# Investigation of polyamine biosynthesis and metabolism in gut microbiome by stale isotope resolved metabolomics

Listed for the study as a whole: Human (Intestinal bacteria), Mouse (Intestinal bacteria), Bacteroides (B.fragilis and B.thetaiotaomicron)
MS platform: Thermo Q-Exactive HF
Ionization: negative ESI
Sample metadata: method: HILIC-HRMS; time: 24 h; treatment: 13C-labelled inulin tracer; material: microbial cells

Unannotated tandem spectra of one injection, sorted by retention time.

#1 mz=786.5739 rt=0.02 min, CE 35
85.0428=0.87
132.1660=0.99
174.1535=0.93
183.7747=0.89
245.9162=0.81
274.2625=0.90
278.9645=1.00
306.0182=0.85
322.0748=0.81
618.1542=0.96
630.2819=0.89

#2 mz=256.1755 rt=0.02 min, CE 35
51.2034=0.75
51.6078=0.76
55.2129=0.80
57.7135=0.82
61.4221=0.86
64.2046=0.83
69.2887=0.81
69.6567=0.75
78.7637=0.90
108.8177=0.96
143.0172=0.99
151.9100=0.87
166.3118=0.99
176.5322=1.00

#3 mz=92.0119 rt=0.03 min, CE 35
54.3363=0.74
55.5266=0.71
58.3267=1.00
65.9857=0.84
89.7426=0.86

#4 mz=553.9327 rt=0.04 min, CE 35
78.0733=0.75
89.0325=0.86
172.0432=0.95
427.0857=1.00

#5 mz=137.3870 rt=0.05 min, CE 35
54.6995=0.75
97.9221=1.00

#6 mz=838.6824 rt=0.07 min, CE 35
75.0921=0.80
87.2457=0.68
121.3600=0.95
121.6273=0.67
123.3232=0.71
152.5670=0.78
396.8380=1.00
649.4421=0.79

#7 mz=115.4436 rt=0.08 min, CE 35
102.8014=0.78
111.3953=1.00

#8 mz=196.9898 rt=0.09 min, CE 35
51.9431=0.71
57.1100=0.74
72.8962=0.85
81.1488=0.83
90.6077=0.83
117.1762=0.85
118.5181=1.00
149.2863=1.00

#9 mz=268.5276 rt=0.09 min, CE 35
56.1452=0.82
128.9486=0.82
154.4360=0.87
164.8864=0.87
184.4010=1.00
200.5435=0.86
256.1492=0.87

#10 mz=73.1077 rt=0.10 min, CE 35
52.2123=0.74
60.3203=1.00

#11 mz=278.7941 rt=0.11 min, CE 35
50.2869=0.70
53.6762=0.81
65.4667=0.80
85.7337=0.97
90.7819=0.99
99.4916=0.99
173.6211=0.87
183.4795=0.98
195.7165=1.00

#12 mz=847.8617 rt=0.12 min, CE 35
109.9778=0.69
189.9608=0.77
416.4909=0.81
572.7816=1.00

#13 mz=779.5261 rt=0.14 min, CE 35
65.0272=0.76
163.9445=0.76
293.7892=0.85
408.6507=1.00
718.8495=0.94

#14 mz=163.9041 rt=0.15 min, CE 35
51.2238=0.75
57.4686=0.85
68.5064=0.91
68.5330=0.71
108.2409=0.78
115.4039=0.92
121.2989=1.00
161.6911=0.98

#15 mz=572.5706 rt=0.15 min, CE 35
74.2501=0.85
195.7832=0.83
203.6327=0.87
352.9767=1.00

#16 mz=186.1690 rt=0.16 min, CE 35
55.4881=0.99
58.2082=0.80
66.5600=0.91
134.8208=1.00

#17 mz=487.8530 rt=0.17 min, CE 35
85.9612=0.81
85.9673=0.85
121.3515=0.97
146.7297=1.00
277.4631=0.98

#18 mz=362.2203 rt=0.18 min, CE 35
64.9463=0.90
65.9842=0.94
83.0236=0.89
93.8893=1.00
312.9950=1.00

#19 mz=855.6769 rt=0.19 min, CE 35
313.6883=0.85
497.8976=0.85
602.3715=0.95
759.7238=0.90
786.5851=0.82
811.7147=1.00

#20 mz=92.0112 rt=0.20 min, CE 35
59.7903=0.89
60.0814=1.00
60.8607=0.84

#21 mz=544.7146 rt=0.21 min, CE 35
52.0817=0.67
55.9497=0.81
69.9399=0.63
196.2174=0.79
209.8660=0.91
468.2206=1.00

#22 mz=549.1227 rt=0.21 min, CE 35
55.0456=0.73
55.9348=0.69
74.0457=0.80
82.0070=0.97
124.8479=0.80
159.8360=0.94
274.0116=0.99
534.9774=1.00

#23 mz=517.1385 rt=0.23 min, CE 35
68.9980=0.69
78.9843=0.77
223.0889=0.83
243.9195=1.00
333.1170=0.79

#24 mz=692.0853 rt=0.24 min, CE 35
92.0053=0.81
122.8489=0.71
131.0883=0.81
165.0203=0.98
264.7100=0.99
628.4510=0.95
661.0458=1.00

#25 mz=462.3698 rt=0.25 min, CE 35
51.5294=0.70
64.8755=0.67
65.9700=0.65
68.0668=0.82
96.2149=0.81
99.0441=0.81
124.4062=1.00
265.6794=0.87

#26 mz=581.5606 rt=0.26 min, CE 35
59.8927=0.75
84.9984=0.92
453.1586=0.98
532.1313=0.94
544.8777=1.00

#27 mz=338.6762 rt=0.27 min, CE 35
135.9169=0.80
194.1493=0.89
239.1189=0.83
281.7768=1.00

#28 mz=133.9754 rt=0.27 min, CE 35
89.0467=0.92
95.8077=0.87
125.1039=1.00

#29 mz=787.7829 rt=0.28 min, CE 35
55.0069=0.73
82.9249=0.81
119.0449=0.87
169.8006=0.92
407.7514=0.91
556.4627=0.90
686.6263=0.97
700.6637=0.96
751.7250=1.00

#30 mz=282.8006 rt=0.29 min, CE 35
72.9083=0.76
112.0495=1.00
154.0825=0.84
185.9996=0.77

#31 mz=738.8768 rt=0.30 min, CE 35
56.9332=0.67
111.9265=0.82
161.8069=0.81
635.2404=1.00
643.3763=0.92

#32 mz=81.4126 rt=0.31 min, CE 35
54.4961=0.91
58.2947=1.00
62.3142=0.92

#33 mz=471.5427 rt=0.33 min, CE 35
58.2117=1.00
83.1779=0.94
130.9425=0.95
216.2360=0.98
324.7592=0.98

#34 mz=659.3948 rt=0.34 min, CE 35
74.9129=0.71
127.0380=0.76
263.9706=0.78
289.8667=0.79
366.3055=1.00
378.6583=0.93
578.6316=0.95

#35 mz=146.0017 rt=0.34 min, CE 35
61.1871=1.00
97.4784=0.91
117.1114=0.93
126.7994=0.90
128.7290=0.86

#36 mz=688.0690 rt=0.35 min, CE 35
58.5687=0.86
59.3169=0.99
103.4342=0.97
180.9530=0.88
235.1980=1.00

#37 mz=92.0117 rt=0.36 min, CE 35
51.5568=0.74
70.4801=0.98
75.9586=1.00
76.6796=0.87

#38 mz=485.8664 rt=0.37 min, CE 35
51.6337=0.61
53.8972=0.60
59.1452=0.66
84.5495=0.73
86.1672=0.73
145.7453=0.83
230.2974=0.78
360.4358=1.00
471.7850=0.91

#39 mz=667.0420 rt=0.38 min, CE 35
50.0214=0.67
52.3870=0.84
53.2666=0.65
53.6536=0.75
59.2178=0.79
60.7808=0.94
80.3416=0.95
81.8373=0.93
92.1262=1.00
127.2744=0.86
138.1857=0.89
170.4094=0.98
390.7191=0.99

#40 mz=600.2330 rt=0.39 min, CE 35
55.9211=0.86
87.7384=0.78
102.1431=0.81
139.0384=1.00
